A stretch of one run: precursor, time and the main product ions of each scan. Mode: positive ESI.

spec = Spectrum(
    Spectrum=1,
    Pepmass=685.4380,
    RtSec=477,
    mzs=[162.0276, 175.0138, 176.0451, 184.9585, 255.1049, 279.1019, 339.1768, 403.1980, 575.5074, 622.0244, 683.3712, 683.5766, 683.6317, 685.4363],
    intensities=[3.64, 5.06, 3.92, 3.68, 4.13, 3.85, 4.57, 3.81, 3.81, 5.55, 4.21, 5.46, 5.42, 100.00]
)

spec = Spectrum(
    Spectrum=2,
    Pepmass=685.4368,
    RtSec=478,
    mzs=[176.0482, 211.1139, 282.2631, 283.1369, 311.1342, 369.1783, 437.1867, 575.5028, 683.3840, 683.4371, 683.5139, 683.5582, 683.6323, 685.4369],
    intensities=[5.75, 3.99, 4.82, 3.95, 4.97, 5.21, 5.36, 7.60, 7.89, 6.48, 4.92, 6.77, 6.33, 100.00]
)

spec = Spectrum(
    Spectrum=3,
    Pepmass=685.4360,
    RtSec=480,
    mzs=[123.0171, 132.9609, 176.0430, 193.0629, 197.0627, 295.1372, 299.2891, 622.0353, 683.3232, 683.4308, 683.6317, 685.4394],
    intensities=[6.19, 3.69, 4.23, 3.29, 4.45, 2.98, 3.16, 5.52, 3.65, 4.67, 14.33, 100.00]
)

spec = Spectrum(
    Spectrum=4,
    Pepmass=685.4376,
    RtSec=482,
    mzs=[90.9512, 123.0150, 176.0436, 209.0617, 282.2633, 310.3028, 311.2764, 339.1871, 370.1949, 575.5060, 622.0320, 683.5559, 683.6355, 685.4380],
    intensities=[3.31, 4.90, 6.76, 4.01, 4.01, 4.01, 4.06, 4.06, 4.29, 3.45, 6.85, 8.16, 10.63, 100.00]
)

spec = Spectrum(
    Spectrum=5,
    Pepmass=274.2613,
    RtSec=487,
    mzs=[70.0325, 88.0463, 102.0639, 105.0421, 106.0584, 117.0438, 148.0657, 204.0735, 212.2159, 230.2318, 232.1122, 254.2366, 256.2490, 274.2608],
    intensities=[6.45, 5.44, 3.90, 2.15, 12.51, 5.04, 3.04, 2.18, 2.18, 5.44, 2.52, 5.47, 21.75, 100.00]
)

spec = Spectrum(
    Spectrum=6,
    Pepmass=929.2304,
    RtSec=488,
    mzs=[176.0419, 191.0109, 355.0556, 357.0583, 359.0177, 360.0128, 372.0988, 386.1764, 432.0813, 925.8029, 926.7900, 927.6227, 927.7212, 929.2348],
    intensities=[3.65, 3.50, 7.87, 7.20, 6.62, 5.18, 5.23, 3.74, 4.94, 3.50, 4.80, 3.89, 4.61, 100.00]
)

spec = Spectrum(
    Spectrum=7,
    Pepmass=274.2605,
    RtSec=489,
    mzs=[80.9165, 88.0467, 106.0585, 117.0419, 155.0617, 191.0656, 205.0809, 218.0915, 230.1282, 230.2317, 231.1291, 254.2384, 256.2473, 274.2605],
    intensities=[2.94, 10.58, 12.84, 5.02, 4.78, 4.63, 3.64, 3.71, 5.76, 9.30, 3.08, 6.26, 22.53, 100.00]
)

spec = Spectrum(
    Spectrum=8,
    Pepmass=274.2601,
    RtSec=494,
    mzs=[88.0457, 102.0637, 105.0426, 106.0578, 117.0434, 162.0284, 178.0562, 205.0802, 230.2302, 233.1156, 254.2328, 256.2499, 257.2498, 274.2598],
    intensities=[4.99, 5.09, 5.36, 6.11, 2.53, 3.35, 3.07, 3.04, 6.11, 4.92, 8.61, 14.31, 4.54, 100.00]
)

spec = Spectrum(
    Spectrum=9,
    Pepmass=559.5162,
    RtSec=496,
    mzs=[133.9953, 158.9443, 162.0282, 176.0458, 184.9584, 198.9752, 209.0600, 295.1367, 340.6640, 500.2776, 557.2839, 557.4395, 557.5060, 559.5155],
    intensities=[2.48, 2.10, 5.00, 2.67, 4.22, 2.22, 2.16, 2.31, 2.94, 2.01, 2.50, 2.08, 3.54, 100.00]
)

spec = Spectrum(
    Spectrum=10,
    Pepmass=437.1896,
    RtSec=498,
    mzs=[123.0153, 133.9955, 176.0446, 179.0478, 184.9602, 211.0790, 223.0831, 237.0974, 267.1110, 323.1431, 435.1877, 435.2584, 435.3057, 437.1901],
    intensities=[10.12, 9.30, 20.39, 6.55, 14.43, 8.70, 6.92, 7.96, 10.27, 6.55, 8.93, 9.60, 5.80, 100.00]
)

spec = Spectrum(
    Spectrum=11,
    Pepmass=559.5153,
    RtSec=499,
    mzs=[123.0145, 134.9791, 162.0261, 176.0455, 184.9669, 195.0805, 197.0588, 237.0959, 255.1033, 557.2556, 557.3013, 557.4012, 557.4955, 559.5156],
    intensities=[2.65, 2.31, 3.34, 3.78, 3.38, 2.39, 1.98, 1.72, 1.96, 1.58, 3.88, 2.12, 3.40, 100.00]
)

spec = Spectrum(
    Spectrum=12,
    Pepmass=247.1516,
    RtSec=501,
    mzs=[91.0257, 106.0565, 124.0613, 148.0638, 189.0928],
    intensities=[5.49, 6.82, 100.00, 18.49, 5.25]
)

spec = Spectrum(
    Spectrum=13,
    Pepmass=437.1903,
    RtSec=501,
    mzs=[176.0466, 181.0648, 184.9571, 209.0556, 223.0777, 227.0684, 227.1088, 251.1089, 295.1068, 321.1178, 377.1571, 435.1749, 435.2186, 437.1889],
    intensities=[25.46, 4.74, 9.89, 5.22, 4.88, 5.01, 9.83, 5.55, 6.03, 6.44, 4.95, 4.81, 5.22, 100.00]
)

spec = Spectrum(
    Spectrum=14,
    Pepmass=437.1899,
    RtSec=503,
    mzs=[162.0278, 163.0561, 176.0435, 179.0455, 184.8713, 184.9611, 209.0982, 251.1096, 255.1139, 267.1049, 377.1883, 435.1559, 435.1954, 437.1895],
    intensities=[9.08, 7.74, 21.95, 7.14, 7.67, 12.79, 6.10, 5.73, 5.95, 7.89, 6.70, 8.63, 8.04, 100.00]
)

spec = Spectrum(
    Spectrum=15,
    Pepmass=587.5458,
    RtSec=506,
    mzs=[123.0154, 132.0786, 162.0259, 176.0453, 184.9582, 197.0654, 248.0705, 305.0615, 451.0490, 467.2914, 481.2302, 532.3635, 585.4825, 587.5471],
    intensities=[3.36, 1.58, 2.11, 4.24, 2.29, 1.74, 1.60, 1.47, 1.41, 1.45, 1.39, 1.43, 1.41, 100.00]
)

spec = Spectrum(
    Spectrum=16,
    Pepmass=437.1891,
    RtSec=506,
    mzs=[133.9943, 162.0268, 176.0464, 179.0462, 182.9424, 184.8693, 184.9580, 227.1093, 265.0913, 320.9126, 351.1647, 363.1674, 435.1998, 437.1880],
    intensities=[8.84, 9.72, 11.00, 5.00, 6.01, 9.39, 11.41, 7.09, 6.35, 4.73, 4.73, 5.40, 11.07, 100.00]
)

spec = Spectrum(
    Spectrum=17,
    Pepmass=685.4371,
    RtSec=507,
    mzs=[683.5955, 685.4373],
    intensities=[0.53, 100.00]
)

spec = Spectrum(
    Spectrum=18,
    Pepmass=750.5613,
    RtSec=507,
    mzs=[86.0665, 88.0820, 176.0442, 439.2014, 495.2634, 496.2657, 551.3251, 552.3293, 607.3935, 608.3952, 663.4546, 664.4576, 665.4600, 750.5643],
    intensities=[17.37, 56.45, 10.58, 11.80, 54.79, 19.57, 62.84, 29.83, 100.00, 30.44, 70.17, 44.46, 11.70, 12.77]
)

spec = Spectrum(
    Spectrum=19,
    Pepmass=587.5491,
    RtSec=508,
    mzs=[133.9956, 176.0435, 183.0405, 184.9591, 235.1140, 239.0701, 242.9201, 251.1150, 311.1287, 323.1279, 411.2335, 529.4570, 585.5303, 587.5479],
    intensities=[2.08, 3.50, 1.29, 1.77, 2.21, 1.21, 1.31, 1.19, 1.93, 1.44, 1.39, 1.24, 1.37, 100.00]
)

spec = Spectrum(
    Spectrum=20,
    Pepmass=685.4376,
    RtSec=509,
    mzs=[685.4373, 685.5397],
    intensities=[100.00, 0.61]
)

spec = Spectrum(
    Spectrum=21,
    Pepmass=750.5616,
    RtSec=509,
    mzs=[86.0668, 88.0829, 495.2631, 496.2665, 551.3261, 552.3309, 553.3358, 607.3908, 608.3946, 609.4014, 663.4526, 664.4572, 665.4722, 750.5637],
    intensities=[19.67, 61.23, 57.23, 12.39, 87.06, 46.61, 7.04, 100.00, 36.55, 12.19, 73.49, 45.29, 9.29, 13.51]
)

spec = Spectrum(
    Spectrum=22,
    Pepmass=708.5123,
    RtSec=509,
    mzs=[176.0427, 439.1969, 495.2623, 496.2689, 497.2651, 551.3270, 552.3317, 553.3341, 607.3904, 608.3942, 609.3967, 663.4552, 664.4557, 665.4606],
    intensities=[5.25, 10.93, 82.13, 30.08, 7.18, 70.56, 40.97, 7.73, 100.00, 37.40, 5.60, 71.24, 43.48, 7.38]
)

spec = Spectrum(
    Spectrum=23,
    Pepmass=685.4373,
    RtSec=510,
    mzs=[685.4368],
    intensities=[100.00]
)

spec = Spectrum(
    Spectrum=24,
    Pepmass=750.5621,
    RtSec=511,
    mzs=[86.0671, 88.0829, 439.1989, 495.2614, 496.2638, 551.3264, 552.3275, 553.3333, 607.3912, 608.3943, 609.3970, 663.4537, 664.4578, 750.5569],
    intensities=[18.41, 56.15, 12.29, 62.84, 21.78, 85.84, 39.77, 11.07, 97.71, 50.29, 10.10, 100.00, 50.15, 13.66]
)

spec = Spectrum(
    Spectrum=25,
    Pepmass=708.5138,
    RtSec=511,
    mzs=[439.2004, 440.2032, 495.2635, 496.2660, 497.2693, 551.3275, 552.3295, 553.3329, 607.3918, 608.3951, 609.3981, 663.4542, 664.4566, 665.4606],
    intensities=[12.82, 4.28, 82.62, 29.35, 4.79, 86.47, 39.18, 8.14, 100.00, 49.34, 8.67, 79.44, 41.53, 8.37]
)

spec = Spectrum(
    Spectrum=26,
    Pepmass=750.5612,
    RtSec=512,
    mzs=[86.0661, 88.0827, 439.1979, 495.2630, 496.2682, 551.3286, 552.3290, 607.3904, 608.3940, 609.3978, 663.4545, 664.4560, 665.4629, 750.5598],
    intensities=[16.99, 71.78, 8.59, 75.15, 19.80, 79.98, 37.87, 100.00, 40.14, 10.49, 87.60, 39.92, 12.96, 9.89]
)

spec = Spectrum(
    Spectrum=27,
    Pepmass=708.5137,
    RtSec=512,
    mzs=[176.0459, 439.2023, 495.2626, 496.2653, 551.3259, 552.3310, 553.3306, 607.3910, 608.3943, 609.3954, 663.4548, 664.4549, 665.4606, 708.5166],
    intensities=[7.63, 15.97, 85.21, 27.76, 100.00, 44.78, 6.09, 95.75, 50.15, 8.61, 72.75, 35.01, 10.65, 4.10]
)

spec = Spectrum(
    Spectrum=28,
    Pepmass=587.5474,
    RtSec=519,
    mzs=[133.9945, 162.0276, 176.0446, 181.0624, 184.9594, 195.0751, 298.0103, 351.1728, 585.1702, 585.3172, 585.4448, 585.5109, 587.5471],
    intensities=[1.61, 2.70, 4.52, 1.53, 2.93, 1.44, 1.35, 1.14, 1.23, 2.18, 1.53, 2.89, 100.00]
)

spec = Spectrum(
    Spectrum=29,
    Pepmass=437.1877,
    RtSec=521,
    mzs=[104.9647, 105.0408, 133.9948, 134.9766, 176.0473, 181.0665, 184.8725, 184.9599, 207.0826, 249.0934, 255.0749, 295.1416, 435.2274, 437.1865],
    intensities=[5.68, 7.62, 14.60, 8.11, 36.67, 8.76, 8.76, 26.37, 6.16, 5.35, 6.98, 6.65, 13.87, 100.00]
)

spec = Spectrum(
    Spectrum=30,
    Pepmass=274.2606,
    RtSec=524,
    mzs=[88.0463, 106.0583, 117.0421, 184.9612, 191.0654, 233.1238, 256.2480, 274.2607],
    intensities=[10.86, 10.82, 3.99, 4.25, 2.92, 4.90, 12.41, 100.00]
)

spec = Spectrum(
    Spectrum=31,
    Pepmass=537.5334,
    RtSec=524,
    mzs=[176.0457, 281.2827, 282.2666, 283.2696, 299.2927, 300.2958, 537.5323],
    intensities=[2.11, 17.08, 100.00, 20.59, 24.99, 3.70, 3.07]
)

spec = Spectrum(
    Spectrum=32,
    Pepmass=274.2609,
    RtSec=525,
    mzs=[70.0334, 88.0470, 91.0237, 102.0630, 105.0415, 106.0595, 129.0420, 205.0469, 212.2307, 230.1216, 254.2347, 256.2503, 257.2534, 274.2612],
    intensities=[5.45, 6.08, 3.36, 2.76, 4.63, 15.64, 4.55, 2.50, 2.84, 4.29, 2.61, 15.86, 2.50, 100.00]
)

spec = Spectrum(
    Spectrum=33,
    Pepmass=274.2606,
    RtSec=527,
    mzs=[69.0367, 88.0467, 106.0592, 129.0466, 192.0728, 230.1251, 230.2308, 233.1140, 254.2361, 256.2466, 257.2549, 274.2618],
    intensities=[2.90, 11.41, 6.11, 2.71, 2.82, 4.06, 4.72, 3.94, 4.95, 21.73, 2.94, 100.00]
)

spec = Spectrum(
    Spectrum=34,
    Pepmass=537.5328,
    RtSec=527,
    mzs=[133.9931, 162.0306, 176.0444, 184.9605, 209.0615, 256.2473, 281.2842, 282.2668, 283.2686, 299.2938, 300.2969, 311.2852, 535.2692, 535.3134],
    intensities=[3.87, 5.32, 5.32, 3.82, 3.10, 3.77, 17.26, 100.00, 16.02, 23.35, 6.40, 3.35, 3.30, 2.89]
)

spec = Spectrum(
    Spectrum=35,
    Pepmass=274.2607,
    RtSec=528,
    mzs=[70.0340, 88.0466, 102.0632, 106.0581, 117.0431, 155.0665, 191.0705, 218.0917, 230.1210, 230.2343, 233.1219, 254.2340, 256.2523, 274.2613],
    intensities=[2.98, 7.84, 3.72, 15.72, 2.94, 3.84, 8.35, 3.49, 3.57, 5.76, 4.98, 7.68, 20.94, 100.00]
)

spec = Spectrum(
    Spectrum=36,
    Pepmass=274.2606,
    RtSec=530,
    mzs=[70.0335, 88.0436, 91.0252, 102.0626, 106.0597, 107.0649, 117.0434, 184.9595, 205.0826, 218.0928, 230.2305, 254.2307, 256.2491, 274.2605],
    intensities=[3.50, 8.59, 4.08, 3.50, 8.12, 3.11, 5.87, 4.67, 5.44, 3.81, 3.50, 8.40, 23.36, 100.00]
)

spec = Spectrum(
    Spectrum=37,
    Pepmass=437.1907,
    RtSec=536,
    mzs=[158.9752, 162.0275, 176.0452, 184.9602, 192.9902, 210.0636, 267.1095, 325.1634, 381.1801, 434.3187, 435.1853, 435.2262, 435.2995, 437.1882],
    intensities=[5.34, 9.00, 27.44, 19.47, 5.42, 5.27, 6.22, 7.24, 7.46, 5.56, 7.17, 10.76, 7.10, 100.00]
)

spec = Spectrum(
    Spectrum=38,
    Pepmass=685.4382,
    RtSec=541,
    mzs=[123.0177, 133.9946, 158.9439, 162.0278, 176.0456, 209.0606, 213.0028, 311.1360, 341.1981, 682.2797, 683.3161, 683.4039, 683.6291, 685.4370],
    intensities=[5.35, 4.41, 2.25, 4.50, 9.22, 2.56, 2.33, 3.87, 3.30, 2.79, 3.50, 3.16, 4.75, 100.00]
)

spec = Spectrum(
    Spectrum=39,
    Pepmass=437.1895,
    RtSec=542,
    mzs=[109.0363, 123.0188, 133.9957, 162.0306, 175.0135, 176.0443, 181.0630, 184.9606, 237.0907, 323.1759, 349.1898, 435.1695, 435.2100, 437.1879],
    intensities=[8.07, 13.65, 26.59, 14.38, 8.56, 40.80, 7.43, 31.59, 9.69, 7.84, 6.70, 8.97, 7.27, 100.00]
)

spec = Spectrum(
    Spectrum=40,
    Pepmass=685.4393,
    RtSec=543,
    mzs=[133.9948, 162.0276, 176.0443, 289.0963, 323.1357, 335.2192, 381.1776, 682.2892, 683.3596, 683.5356, 683.6161, 685.4371],
    intensities=[2.41, 9.23, 8.95, 2.11, 2.14, 2.02, 3.21, 2.02, 3.76, 3.36, 3.85, 100.00]
)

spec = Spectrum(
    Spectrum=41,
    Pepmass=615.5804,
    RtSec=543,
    mzs=[137.0321, 162.0286, 175.0113, 176.0469, 184.9612, 195.0827, 200.9533, 295.1297, 309.1229, 341.1946, 365.0948, 613.3483, 613.5470, 615.5806],
    intensities=[2.03, 1.96, 1.83, 8.19, 3.04, 1.77, 1.85, 2.07, 2.74, 2.69, 1.92, 3.71, 1.90, 100.00]
)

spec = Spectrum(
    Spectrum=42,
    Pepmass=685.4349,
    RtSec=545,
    mzs=[133.9984, 160.0146, 162.0296, 176.0439, 184.9629, 216.9046, 235.1094, 251.1136, 285.8138, 323.1422, 683.3519, 683.4100, 683.6368, 685.4379],
    intensities=[3.84, 4.08, 4.53, 12.16, 4.08, 5.83, 3.10, 3.92, 2.90, 3.63, 6.32, 2.90, 8.65, 100.00]
)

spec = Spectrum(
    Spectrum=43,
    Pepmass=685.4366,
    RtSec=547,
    mzs=[162.0278, 163.0519, 175.0115, 176.0469, 184.9583, 253.1235, 325.1463, 365.0941, 437.1905, 575.4992, 656.3311, 683.3776, 683.6351, 685.4369],
    intensities=[10.57, 4.67, 4.67, 12.07, 6.76, 4.50, 3.59, 4.40, 4.02, 3.65, 3.81, 3.86, 5.90, 100.00]
)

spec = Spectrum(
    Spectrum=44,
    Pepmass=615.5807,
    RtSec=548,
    mzs=[123.0186, 133.9950, 158.9448, 175.0160, 176.0452, 209.0590, 216.9042, 226.9376, 295.1429, 341.1923, 365.0880, 613.3329, 613.5538, 615.5800],
    intensities=[1.54, 1.40, 1.71, 1.48, 5.14, 1.57, 1.51, 1.45, 1.65, 1.71, 1.46, 3.76, 1.46, 100.00]
)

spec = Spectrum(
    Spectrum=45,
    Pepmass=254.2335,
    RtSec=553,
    mzs=[69.0363, 83.0576, 95.0547, 97.0736, 100.0862, 109.0732, 123.0902, 193.1725, 195.0844, 210.2039, 211.0918, 212.2191, 213.2233, 254.2314],
    intensities=[3.89, 13.76, 11.36, 4.62, 5.50, 7.06, 6.85, 5.71, 4.36, 11.83, 3.99, 100.00, 12.87, 16.92]
)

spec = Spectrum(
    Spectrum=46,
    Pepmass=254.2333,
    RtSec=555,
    mzs=[69.0401, 83.0548, 95.0551, 97.0722, 109.0732, 114.1015, 137.1065, 156.1514, 169.9673, 172.0684, 210.2046, 212.2204, 213.2255, 254.2314],
    intensities=[10.26, 8.82, 6.28, 7.32, 12.22, 4.61, 7.55, 4.96, 5.30, 9.63, 14.70, 100.00, 12.34, 14.70]
)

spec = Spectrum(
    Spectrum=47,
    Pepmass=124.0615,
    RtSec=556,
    mzs=[80.0186, 83.0299, 106.0371, 107.0313, 122.0731, 124.0611],
    intensities=[7.56, 24.66, 11.11, 7.22, 4.85, 100.00]
)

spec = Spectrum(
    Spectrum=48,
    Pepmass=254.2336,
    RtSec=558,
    mzs=[69.0378, 81.0387, 83.0547, 86.0670, 100.0856, 104.0813, 114.1014, 156.1519, 170.1663, 210.2045, 212.2181, 213.0887, 213.2243, 254.2340],
    intensities=[6.76, 7.17, 6.90, 8.32, 7.03, 4.80, 7.64, 5.21, 4.60, 12.04, 100.00, 4.87, 6.63, 31.30]
)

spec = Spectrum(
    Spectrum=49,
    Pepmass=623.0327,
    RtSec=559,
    mzs=[290.9160, 329.9450, 331.9469, 351.9509, 393.9650, 413.9714, 415.9671, 455.9825, 475.9902, 477.9847, 540.0041, 541.0070, 558.0157, 623.0321],
    intensities=[4.43, 4.24, 10.34, 9.74, 17.93, 13.41, 10.00, 17.46, 15.80, 34.31, 95.60, 10.04, 27.22, 100.00]
)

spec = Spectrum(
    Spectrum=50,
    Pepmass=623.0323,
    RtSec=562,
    mzs=[289.9309, 331.9442, 333.9405, 351.9500, 393.9633, 413.9700, 415.9645, 455.9812, 475.9889, 477.9855, 540.0042, 541.0038, 558.0159, 623.0316],
    intensities=[5.04, 11.00, 5.09, 5.57, 13.14, 13.48, 9.20, 15.04, 15.62, 30.31, 81.27, 9.18, 23.84, 100.00]
)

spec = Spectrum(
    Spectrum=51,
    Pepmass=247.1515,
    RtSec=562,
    mzs=[117.9347, 118.9488, 119.9475, 124.0610, 125.0648, 135.9467, 136.9618, 138.9554, 145.9438, 146.9566, 148.0640, 149.0623, 162.9421, 163.9434],
    intensities=[8.02, 18.93, 5.59, 100.00, 5.95, 30.59, 15.59, 10.95, 7.93, 6.45, 31.01, 6.49, 6.35, 6.09]
)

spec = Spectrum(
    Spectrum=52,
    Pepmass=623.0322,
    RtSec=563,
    mzs=[331.9441, 351.9512, 353.9478, 393.9633, 413.9706, 415.9664, 455.9835, 457.9789, 475.9889, 477.9870, 540.0039, 541.0048, 558.0159, 623.0315],
    intensities=[7.51, 6.92, 5.07, 17.72, 8.90, 11.33, 12.64, 6.06, 17.54, 33.51, 81.67, 9.32, 23.89, 100.00]
)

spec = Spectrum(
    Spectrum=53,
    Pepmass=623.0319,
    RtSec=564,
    mzs=[331.9440, 333.9392, 351.9487, 393.9642, 413.9702, 415.9657, 455.9826, 457.9785, 475.9919, 477.9847, 540.0034, 541.0054, 558.0162, 623.0325],
    intensities=[8.91, 4.56, 6.41, 16.00, 11.83, 9.30, 14.08, 4.65, 16.01, 30.36, 90.36, 8.52, 23.03, 100.00]
)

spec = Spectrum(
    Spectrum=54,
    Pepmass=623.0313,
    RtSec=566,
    mzs=[289.9301, 331.9421, 351.9514, 393.9622, 413.9702, 415.9639, 455.9822, 457.9777, 475.9896, 477.9860, 540.0043, 541.0067, 558.0152, 623.0309],
    intensities=[6.20, 6.93, 6.55, 16.13, 10.88, 10.38, 15.82, 5.41, 17.33, 34.87, 93.84, 10.60, 28.48, 100.00]
)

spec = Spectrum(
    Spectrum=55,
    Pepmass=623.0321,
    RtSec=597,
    mzs=[289.9310, 331.9437, 351.9493, 393.9641, 413.9706, 415.9656, 455.9829, 457.9803, 475.9891, 477.9857, 540.0038, 541.0083, 558.0138, 623.0316],
    intensities=[6.71, 11.19, 7.94, 21.54, 11.94, 13.05, 16.55, 7.49, 20.31, 38.81, 92.82, 12.16, 26.09, 100.00]
)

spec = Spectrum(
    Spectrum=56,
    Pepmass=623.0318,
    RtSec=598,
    mzs=[289.9292, 331.9427, 351.9502, 393.9635, 413.9728, 415.9660, 455.9825, 457.9795, 475.9894, 477.9851, 540.0030, 541.0052, 558.0154, 623.0314],
    intensities=[5.36, 9.92, 8.25, 18.45, 13.92, 12.08, 14.37, 5.35, 18.57, 29.49, 87.35, 10.70, 28.36, 100.00]
)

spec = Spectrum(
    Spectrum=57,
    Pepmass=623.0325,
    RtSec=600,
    mzs=[269.9231, 289.9300, 331.9430, 351.9509, 393.9622, 413.9713, 415.9646, 455.9830, 475.9899, 477.9849, 540.0040, 541.0078, 558.0158, 623.0312],
    intensities=[5.32, 5.87, 10.77, 6.41, 21.17, 11.84, 12.27, 18.45, 18.36, 35.31, 89.58, 10.52, 28.41, 100.00]
)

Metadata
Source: Cortinarius albogfragrans
MS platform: impact HD
Study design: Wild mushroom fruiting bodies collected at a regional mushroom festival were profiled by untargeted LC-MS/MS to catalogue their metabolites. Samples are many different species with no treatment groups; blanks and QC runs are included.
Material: mushroom fruiting body tissue
Setting: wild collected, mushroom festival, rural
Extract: methanol
Dataset: Mount Pisgah Mushrooms 2019 Samples
Tags: Mushrooms, Mount Pisgah
Repository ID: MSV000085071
